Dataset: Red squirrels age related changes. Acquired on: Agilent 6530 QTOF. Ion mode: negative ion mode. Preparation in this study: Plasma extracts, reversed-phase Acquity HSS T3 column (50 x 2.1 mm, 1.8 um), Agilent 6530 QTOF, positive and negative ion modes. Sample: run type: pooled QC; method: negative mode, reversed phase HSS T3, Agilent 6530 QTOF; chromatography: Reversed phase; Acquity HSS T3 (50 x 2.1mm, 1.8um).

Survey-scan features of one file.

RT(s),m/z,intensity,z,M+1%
484,257.819,2.4e3,-,-
485,255.822,2.6e3,-,-
485,196.025,2.0e3,-,-
487,313.081,2.0e3,1,15
487,343.139,1.9e3,-,-
487,477.175,1.5e3,-,-
493,203.128,1.3e3,-,-
494,205.839,2.5e3,-,-
495,102.957,2.0e3,-,-
501,259.118,4.3e3,1,18
502,303.108,3.9e3,1,21
503,194.983,1.9e3,-,-
503,201.022,2.6e3,-,-
504,180.973,2.1e3,-,-
504,576.200,2.0e3,1,26
504,575.198,6.4e3,1,32
504,202.109,3.6e3,-,-
504,205.011,1.6e3,-,-
505,297.038,3.1e3,1,21
506,535.182,1.6e3,1,43
506,222.000,1.5e3,-,-
508,195.064,4.1e3,1,17
508,307.140,1.7e3,-,-
509,257.013,3.4e3,-,-
509,145.087,3.0e3,-,-
511,283.086,1.3e3,-,-
511,283.088,1.4e3,-,-
512,242.944,1.4e3,-,-
513,608.783,1.6e3,2,62
515,171.066,1.8e3,-,-
515,164.927,1.7e3,-,-
516,421.115,1.4e3,-,-
517,481.109,4.4e3,1,31
517,471.008,3.9e3,-,-
517,404.096,2.9e3,-,-
517,473.007,2.5e3,1,30
518,405.095,4.6e3,1,23
518,404.098,2.4e3,-,-
518,414.125,8.8e3,-,-
518,475.092,4.1e3,-,-
518,491.063,1.7e3,-,-
519,239.144,8.2e3,1,20
519,693.512,4.7e3,-,-
519,775.226,3.3e3,1,51
519,779.246,1.7e3,-,-
520,509.972,5.2e3,1,21
520,143.086,4.0e3,-,-
520,391.140,3.7e3,1,25
520,443.108,2.0e3,-,-
520,347.305,1.4e3,-,-
520,197.808,1.3e3,-,-
520,791.200,1.3e3,1,47
520,221.133,2.5e3,1,25
520,283.133,2.4e3,-,-
520,408.130,1.6e3,-,-
520,479.112,1.6e3,-,-
520,831.226,1.4e3,-,-
520,383.279,1.3e3,-,-
521,175.097,3.8e3,-,-
521,521.239,2.7e3,1,34
521,782.228,2.0e3,-,-
521,441.122,1.8e3,-,-
521,783.186,1.6e3,-,-
521,565.988,1.5e3,1,39
522,771.217,2.2e3,1,56
522,415.128,1.8e3,-,-
522,405.095,4.6e3,-,-
522,476.095,1.3e3,-,-
523,471.075,2.8e3,1,26
523,543.082,1.3e3,-,-
523,465.068,1.3e3,-,-
525,245.139,2.6e3,-,-
525,157.086,1.3e3,-,-
526,201.113,2.4e3,-,-
526,272.056,1.4e3,-,-
529,377.181,1.4e3,-,-
530,535.181,1.5e3,1,29
531,405.119,8.6e3,1,24
531,219.123,2.2e3,-,-
534,236.093,4.9e3,1,15
534,217.108,2.3e3,1,13
535,143.071,2.6e3,-,-
535,359.126,1.7e3,-,-
535,179.056,1.4e3,-,-
536,145.086,1.8e3,-,-
539,325.094,2.0e3,-,-
542,509.240,1.6e3,1,32
544,159.103,3.6e3,1,12
544,483.125,2.1e3,1,23
544,477.108,1.3e3,-,-
544,695.308,9.0e3,1,42
544,717.288,2.1e3,1,51
545,473.098,1.7e3,-,-
545,309.045,1.6e3,-,-
555,134.866,2.1e3,-,-
560,529.265,7.0e3,1,30
564,161.046,1.3e3,-,-
566,297.098,3.2e3,-,-
569,401.181,1.6e3,-,-
571,529.266,4.5e3,1,36
571,215.128,1.4e3,-,-
573,369.119,5.7e3,1,19
575,309.077,8.9e3,1,20
580,185.081,3.7e3,-,-
580,345.153,2.3e3,-,-
580,543.245,1.9e3,-,-
581,793.859,2.4e3,2,86
581,265.075,4.5e3,1,15
582,175.097,9.6e3,1,14
584,743.335,7.9e3,2,71
584,754.326,1.5e3,2,83
584,491.157,4.0e3,1,37
586,230.082,3.9e3,1,13
586,189.113,2.1e3,-,-
589,245.147,2.1e3,-,-
592,217.108,3.7e3,-,-
592,535.183,1.8e3,1,40
595,242.944,1.4e3,-,-
598,525.234,2.3e3,-,-
602,477.176,2.1e3,1,27
602,527.248,1.7e3,1,38
604,242.943,1.4e3,-,-
607,281.082,4.5e3,1,20
607,513.271,1.6e3,1,31
607,533.166,1.8e3,1,33
608,523.218,3.5e3,1,38
610,515.287,4.0e3,1,29
612,189.113,2.5e3,-,-
614,207.930,1.3e3,-,-
615,477.176,1.5e3,1,25
616,235.925,1.3e3,-,-
616,306.138,1.5e3,-,-
619,145.087,7.0e3,1,11
623,515.286,6.2e3,1,28
626,242.944,1.5e3,-,-
631,205.839,2.9e3,-,-
635,242.945,1.9e3,-,-
639,186.114,1.6e3,-,-
640,247.022,3.5e3,-,-
640,236.993,2.6e3,-,-
640,135.045,2.0e3,-,-
641,523.219,1.6e3,1,30
642,531.105,1.9e3,1,28
642,541.133,2.5e3,1,33
642,495.128,2.1e3,1,23
644,207.836,2.8e3,-,-
645,525.234,4.9e3,1,31
646,257.819,2.5e3,-,-
650,487.305,1.9e3,1,32
650,207.930,1.4e3,-,-
651,359.135,3.0e3,1,21
651,313.130,1.5e3,1,25
651,589.196,1.4e3,-,-
652,351.103,1.4e3,-,-
652,349.106,3.2e3,-,-
655,159.102,4.3e3,1,11
655,425.146,2.6e3,1,33
656,247.155,1.7e3,1,20
657,515.286,3.0e3,1,34
657,311.963,2.9e3,-,-
657,223.074,2.7e3,-,-
657,271.049,2.0e3,-,-
657,313.959,1.9e3,-,-
657,276.993,1.6e3,-,-
657,333.155,1.3e3,-,-
657,397.184,3.3e3,1,22
657,245.055,2.7e3,-,-
657,267.039,1.6e3,-,-
657,419.169,1.5e3,-,-
657,164.836,1.5e3,-,-
657,225.069,1.4e3,-,-
657,347.940,1.3e3,-,-
658,277.066,2.5e3,-,-
658,125.096,1.8e3,-,-
660,513.233,1.4e3,1,30
661,525.234,1.3e3,-,-
663,149.060,5.6e3,1,14
663,217.048,2.4e3,-,-
663,311.900,1.7e3,-,-
664,309.903,1.9e3,-,-
666,231.123,2.4e3,-,-
668,245.139,3.0e3,1,20
669,485.165,2.6e3,1,29
673,203.128,9.3e3,1,11
673,359.172,6.6e3,1,19
674,359.170,6.1e3,1,21
675,221.946,1.5e3,-,-
677,171.102,5.4e3,1,13
679,509.239,3.3e3,1,35
680,413.169,4.4e3,1,28
681,665.286,3.4e3,2,63
681,423.202,2.9e3,1,31
682,359.170,2.9e3,1,23
682,297.102,1.3e3,-,-
689,221.947,1.5e3,-,-
689,529.266,2.7e3,1,32
691,331.084,2.4e3,1,22
691,523.219,1.8e3,1,38
693,485.167,2.6e3,-,-
694,177.055,1.3e3,-,-
694,173.118,3.5e3,1,13
694,541.231,1.4e3,1,28
695,243.123,4.9e3,1,17
696,193.087,2.5e3,-,-
697,199.097,4.8e3,1,13
698,201.113,1.8e3,-,-
699,525.235,8.3e3,1,31
699,553.230,4.4e3,1,30
699,445.191,3.3e3,-,-
702,345.156,6.8e3,1,19
702,527.248,3.1e3,1,40
704,243.124,3.0e3,-,-
705,359.171,3.9e3,1,28
705,577.226,1.7e3,-,-
705,164.835,1.3e3,-,-
706,265.851,1.5e3,-,-
707,511.251,2.2e3,1,27
707,507.227,1.5e3,1,32
707,507.223,1.7e3,1,28
708,259.060,1.7e3,-,-
708,840.798,1.7e3,-,-
709,830.307,5.3e3,1,20
710,207.929,1.4e3,-,-
710,203.129,3.5e3,-,-
711,830.808,2.7e3,1,20
713,840.296,2.0e3,-,-
714,401.147,2.6e3,-,-
715,242.944,1.5e3,-,-
716,345.155,3.5e3,1,20
717,229.108,1.5e3,-,-
718,215.869,1.6e3,-,-
719,245.139,2.0e3,-,-
720,273.170,3.7e3,1,15
721,830.802,1.4e3,-,-
722,243.123,3.5e3,1,17
724,373.150,1.5e3,-,-
724,199.098,1.3e3,-,-
724,279.066,1.5e3,-,-
725,405.177,1.9e3,1,30
727,525.234,3.9e3,1,34
727,347.151,2.2e3,-,-
727,593.226,1.4e3,-,-
729,223.059,2.7e3,1,24
729,111.082,1.3e3,-,-
730,207.930,1.4e3,-,-
731,259.816,1.5e3,-,-
734,273.170,1.5e3,-,-
734,345.155,4.0e3,1,19
736,595.236,2.1e3,-,-
736,427.161,2.8e3,1,16
736,225.073,2.4e3,-,-
737,215.043,1.5e3,-,-
738,225.109,2.2e3,-,-
738,215.868,1.5e3,-,-
739,199.097,7.9e3,1,11
744,509.240,5.8e3,1,27
746,336.148,3.1e3,-,-
747,341.124,2.6e3,-,-
747,413.178,1.8e3,-,-
747,527.250,8.5e3,1,30
747,413.182,1.6e3,-,-
747,171.102,1.4e3,-,-
748,155.071,3.8e3,-,-
749,445.193,1.4e3,-,-
750,130.949,1.3e3,-,-
751,513.269,2.2e3,1,37
751,513.271,2.1e3,1,39
753,241.108,1.3e3,-,-
755,215.868,1.7e3,-,-
755,417.196,3.2e3,1,26
757,413.143,4.0e3,1,26
757,427.163,2.6e3,-,-
757,523.218,2.5e3,1,31
757,403.115,2.2e3,1,17
758,171.102,1.8e3,-,-
758,259.816,1.5e3,-,-
758,509.239,3.1e3,1,32
760,513.269,1.8e3,1,34
761,541.266,3.9e3,1,38
763,511.255,7.5e3,1,37
763,525.235,3.6e3,1,36
763,130.949,1.3e3,-,-
766,527.251,3.9e3,1,30
766,373.151,2.5e3,1,19
767,359.172,2.9e3,-,-
767,329.103,2.4e3,-,-
767,207.066,1.4e3,-,-
768,423.202,3.0e3,1,28
769,413.173,2.4e3,1,30
770,219.847,1.7e3,-,-
771,511.254,7.8e3,1,31
773,229.143,1.7e3,-,-
775,359.170,2.0e3,1,21
776,509.239,6.5e3,1,34
776,525.234,2.4e3,-,-
777,523.219,1.5e3,1,32
777,157.086,3.1e3,-,-
779,201.114,3.5e3,-,-
779,173.118,3.8e3,1,12
779,130.950,1.5e3,-,-
780,259.816,1.3e3,-,-
781,273.170,1.6e3,-,-
784,423.201,1.8e3,1,20
785,413.174,1.7e3,1,24
786,214.109,2.2e3,-,-
788,507.223,8.4e3,1,34
788,579.242,1.6e3,-,-
788,248.961,1.3e3,-,-
788,207.931,1.5e3,-,-
788,441.160,1.3e3,-,-
789,331.149,1.6e3,-,-
790,445.207,2.9e3,1,24
791,223.096,1.6e3,-,-
791,453.173,1.5e3,1,27
791,313.118,1.3e3,-,-
791,175.022,1.4e3,-,-
792,209.095,3.9e3,-,-
792,537.235,7.0e3,1,35
792,269.839,1.5e3,-,-
793,221.946,1.8e3,-,-
794,415.179,1.4e3,1,35
796,200.129,6.3e3,-,-
797,227.090,3.7e3,-,-
797,217.061,2.0e3,-,-
798,219.846,2.0e3,-,-
798,273.170,1.3e3,-,-
799,132.867,2.1e3,-,-
800,213.112,1.5e3,-,-
801,190.928,1.9e3,-,-
802,511.254,2.0e3,-,-
807,385.170,1.3e3,-,-
809,134.867,2.0e3,-,-
810,203.128,2.7e3,-,-
810,223.097,2.1e3,-,-
812,259.816,1.4e3,-,-
813,523.221,4.1e3,1,37
813,401.209,5.4e3,1,25
813,523.217,3.9e3,1,39
814,411.238,7.7e3,1,23
814,411.240,6.1e3,1,29
814,530.280,2.8e3,-,-
815,229.145,4.3e3,1,18
815,273.170,1.7e3,-,-
815,405.192,7.1e3,1,22
816,242.945,1.7e3,-,-
817,409.133,1.8e3,-,-
819,341.125,3.8e3,1,16
820,173.118,2.6e3,-,-
820,581.257,1.4e3,1,41
820,169.087,2.0e3,-,-
820,507.220,1.5e3,1,34
822,359.171,7.1e3,1,19
822,199.134,2.0e3,-,-
823,163.075,2.1e3,-,-
823,511.254,6.4e3,1,34
823,311.898,1.4e3,-,-
824,311.902,1.3e3,-,-
824,253.106,1.5e3,-,-
826,349.195,1.6e3,-,-
827,327.145,1.4e3,-,-
827,525.242,1.8e3,-,-
828,387.202,6.5e3,1,20
830,193.090,2.0e3,-,-
830,419.229,1.8e3,-,-
831,375.180,1.6e3,1,38
832,303.145,3.3e3,1,21
832,290.144,1.3e3,-,-
832,493.245,9.2e3,1,25
832,236.078,2.7e3,-,-
834,385.186,6.5e3,1,25
838,267.848,1.3e3,-,-
839,509.239,3.8e3,1,28
840,511.254,2.5e3,1,38
841,130.947,2.7e3,-,-
841,581.258,1.9e3,1,39
841,381.226,1.7e3,-,-
841,424.197,3.9e3,-,-
841,263.070,2.2e3,-,-
841,331.192,1.7e3,1,30
842,475.194,1.5e3,1,33
842,493.154,1.8e3,1,43
843,225.112,3.2e3,-,-
844,711.284,1.6e3,-,-
844,303.145,5.1e3,1,16
845,229.144,2.5e3,-,-
845,242.946,1.6e3,-,-
845,385.186,2.0e3,1,20
846,551.204,1.5e3,-,-
847,667.333,3.0e3,1,50
847,561.231,3.7e3,1,40
847,509.239,3.4e3,1,24
847,709.270,2.5e3,1,40
847,343.141,2.0e3,1,36
848,209.834,1.5e3,-,-
848,271.835,1.3e3,-,-
849,265.851,2.2e3,-,-
849,219.847,2.0e3,-,-
849,431.229,1.7e3,1,23
849,225.074,3.6e3,-,-
849,427.197,1.8e3,1,23
